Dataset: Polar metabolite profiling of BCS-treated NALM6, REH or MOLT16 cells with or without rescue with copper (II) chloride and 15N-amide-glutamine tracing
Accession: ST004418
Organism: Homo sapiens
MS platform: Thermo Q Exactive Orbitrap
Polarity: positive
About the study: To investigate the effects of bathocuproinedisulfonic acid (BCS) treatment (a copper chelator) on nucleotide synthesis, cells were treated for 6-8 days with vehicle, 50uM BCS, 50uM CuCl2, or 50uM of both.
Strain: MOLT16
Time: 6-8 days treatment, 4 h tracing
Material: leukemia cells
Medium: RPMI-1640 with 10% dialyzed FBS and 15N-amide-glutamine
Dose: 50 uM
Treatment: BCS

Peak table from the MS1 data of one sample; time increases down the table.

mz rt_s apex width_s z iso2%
136.084 1121 5.9e4 286 - -
226.936 1123 2.4e5 18 1 16
161.050 1123 1.3e5 181 - -
218.949 1123 1.2e5 20 - -
400.855 1123 9.9e4 11 - -
300.896 1123 6.0e4 23 - -
422.838 1123 5.8e4 9 - -
292.907 1124 2.4e5 14 1 18
356.854 1124 1.1e5 11 - -
308.885 1124 8.0e4 17 - -
322.878 1124 6.4e4 11 - -
550.814 1124 6.0e4 8 - -
332.900 1124 5.7e4 6 - -
464.843 1126 1.8e5 9 - -
398.871 1126 1.5e5 11 - -
374.856 1126 8.6e4 9 - -
396.847 1126 8.2e4 12 - -
676.766 1126 7.6e4 8 - -
546.797 1126 5.4e4 11 - -
242.175 1130 7.3e4 461 - -
824.763 1132 6.4e4 8 - -
250.177 1132 5.6e4 12 - -
205.086 1133 9.8e4 52 - -
147.169 1135 1.3e5 24 - -
237.163 1135 1.3e5 349 - -
84.963 1136 2.6e5 9 - -
133.080 1136 2.4e5 260 - -
206.943 1136 9.5e4 10 - -
128.992 1138 4.5e5 6 - -
159.169 1138 2.5e5 68 - -
484.842 1138 9.6e4 7 - -
128.969 1139 3.7e5 26 - -
288.195 1139 1.8e5 122 - -
72.758 1139 1.4e5 7 - -
440.942 1139 1.4e5 12 - -
169.980 1140 3.4e5 28 - -
139.123 1140 2.9e5 570 - -
420.318 1140 2.5e5 36 - -
75.200 1140 2.1e5 20 - -
70.315 1140 1.8e5 9 - -
274.924 1142 5.6e5 15 - -
170.950 1142 4.5e5 33 - -
209.973 1142 2.0e5 9 - -
73.196 1142 1.7e5 12 - -
72.757 1142 1.6e5 12 - -
79.646 1142 1.5e5 19 - -
120.972 1142 1.4e5 10 - -
590.855 1143 5.0e5 22 - -
813.771 1143 4.5e5 20 - -
667.791 1143 4.4e5 19 - -
718.829 1143 3.3e5 26 - -
918.266 1143 3.0e5 16 - -
708.308 1143 2.9e5 20 - -
711.752 1143 2.9e5 25 - -
106.972 1143 2.7e5 29 - -
739.310 1143 2.7e5 26 - -
941.713 1143 2.3e5 13 - -
770.807 1143 2.3e5 12 - -
235.012 1143 2.1e5 12 - -
275.030 1143 1.8e5 12 - -
91.420 1143 1.7e5 9 - -
82.089 1143 1.5e5 12 - -
917.764 1145 7.9e5 17 - -
842.795 1145 7.7e5 23 1 -
771.778 1145 6.6e5 14 - -
946.786 1145 5.8e5 22 - -
340.902 1145 5.7e5 23 - -
848.713 1145 5.1e5 23 - -
442.900 1145 5.1e5 22 - -
413.859 1145 4.4e5 23 - -
783.773 1145 3.6e5 22 - -
644.337 1145 2.8e5 23 2 -
751.767 1145 2.7e5 20 - -
266.172 1145 2.4e5 57 - -
70.315 1145 2.2e5 14 - -
358.879 1145 2.1e5 17 - -
805.755 1145 2.1e5 17 - -
602.848 1145 1.9e5 16 - -
979.761 1146 7.9e5 25 - -
866.754 1146 7.4e5 14 - -
425.867 1146 7.4e5 22 - -
435.854 1146 7.3e5 19 - -
128.945 1146 7.0e5 29 - -
509.850 1146 4.9e5 25 - -
740.780 1146 4.7e5 25 - -
855.759 1146 4.1e5 19 - -
82.026 1146 4.0e5 20 - -
781.298 1146 3.7e5 23 2 -
286.927 1146 3.4e5 10 - -
812.300 1146 3.3e5 14 - -
510.850 1146 3.1e5 23 - -
695.846 1146 2.9e5 23 - -
896.782 1146 2.9e5 12 - -
824.761 1146 2.5e5 14 - -
70.754 1146 2.3e5 12 - -
889.742 1146 1.8e5 14 - -
100.752 1146 1.5e5 9 - -
561.827 1148 8.2e5 16 - -
466.840 1148 7.8e5 26 - -
954.678 1148 6.5e5 16 - -
687.796 1148 5.3e5 20 - -
709.778 1148 5.2e5 10 - -
862.805 1148 5.0e5 25 - -
332.868 1148 4.1e5 26 - -
926.782 1148 3.8e5 28 - -
739.811 1148 3.6e5 22 - -
697.317 1148 3.6e5 22 - -
939.747 1148 3.5e5 25 - -
294.872 1148 3.4e5 14 - -
413.265 1148 3.4e5 38 - -
393.862 1148 3.2e5 17 - -
582.338 1148 3.2e5 14 - -
980.263 1148 2.8e5 25 - -
311.218 1148 2.7e5 28 - -
317.915 1148 2.6e5 19 - -
624.328 1148 2.2e5 10 - -
550.871 1148 2.1e5 29 - -
994.700 1148 1.9e5 10 - -
85.219 1148 1.6e5 23 - -
91.421 1148 1.5e5 12 - -
98.310 1148 1.4e5 16 - -
88.978 1148 1.2e5 14 - -
554.813 1149 7.0e5 17 - -
656.800 1149 6.3e5 14 - -
84.964 1149 6.0e5 16 - -
886.760 1149 5.0e5 12 - -
572.803 1149 5.0e5 14 - -
870.697 1149 4.5e5 16 - -
877.744 1149 3.1e5 14 - -
823.291 1149 3.0e5 12 2 -
834.284 1149 3.0e5 14 - -
747.828 1149 2.9e5 10 - -
440.942 1149 2.4e5 14 - -
77.643 1149 2.2e5 19 - -
248.930 1149 1.8e5 16 - -
749.795 1151 8.2e5 22 - -
119.086 1151 7.1e5 244 - -
169.950 1151 6.5e5 30 - -
497.856 1151 5.8e5 22 - -
583.810 1151 5.8e5 19 - -
932.700 1151 5.5e5 23 - -
398.883 1151 5.5e5 17 - -
340.859 1151 5.3e5 26 - -
910.718 1151 4.8e5 22 - -
316.919 1151 4.4e5 14 - -
340.863 1151 4.3e5 22 - -
686.325 1151 3.8e5 19 - -
666.320 1151 3.8e5 22 - -
104.008 1151 3.4e5 29 - -
865.280 1151 3.4e5 25 2 -
678.764 1151 3.1e5 19 - -
418.960 1151 3.1e5 26 - -
193.131 1151 3.0e5 16 - -
70.315 1151 2.8e5 10 - -
378.878 1151 2.7e5 23 - -
75.200 1151 2.5e5 17 - -
105.042 1151 2.2e5 26 - -
655.328 1151 2.1e5 16 - -
209.973 1151 1.7e5 19 - -
89.107 1151 1.6e5 39 - -
77.642 1151 1.2e5 19 - -
234.927 1152 6.7e5 26 - -
488.841 1152 6.4e5 20 - -
466.855 1152 6.1e5 14 - -
603.819 1152 5.9e5 23 - -
645.808 1152 5.8e5 22 - -
559.854 1152 5.7e5 19 - -
426.867 1152 5.2e5 22 - -
633.847 1152 5.0e5 28 1 -
729.790 1152 5.0e5 22 - -
897.753 1152 4.6e5 20 - -
970.741 1152 4.2e5 20 - -
728.318 1152 3.3e5 22 - -
981.735 1152 3.2e5 23 - -
717.326 1152 3.1e5 9 - -
638.794 1152 3.1e5 16 - -
72.758 1152 3.0e5 19 - -
128.938 1152 2.9e5 23 - -
762.758 1152 2.7e5 14 - -
466.886 1152 2.7e5 23 - -
938.275 1152 2.7e5 20 2 -
801.309 1152 2.4e5 10 - -
70.754 1152 2.3e5 12 - -
356.912 1152 2.1e5 19 - -
438.832 1152 1.9e5 17 - -
875.770 1154 8.0e5 25 - -
948.760 1154 7.2e5 20 - -
128.993 1154 6.9e5 19 - -
128.944 1154 6.5e5 7 - -
625.784 1154 5.9e5 12 - -
549.870 1154 4.5e5 23 - -
527.887 1154 4.1e5 26 - -
907.775 1154 4.1e5 25 - -
572.850 1154 3.5e5 20 - -
613.336 1154 2.9e5 22 - -
398.839 1154 2.8e5 30 - -
79.647 1154 2.3e5 16 - -
896.283 1154 2.2e5 14 - -
128.915 1155 6.7e5 26 - -
959.752 1155 6.4e5 19 - -
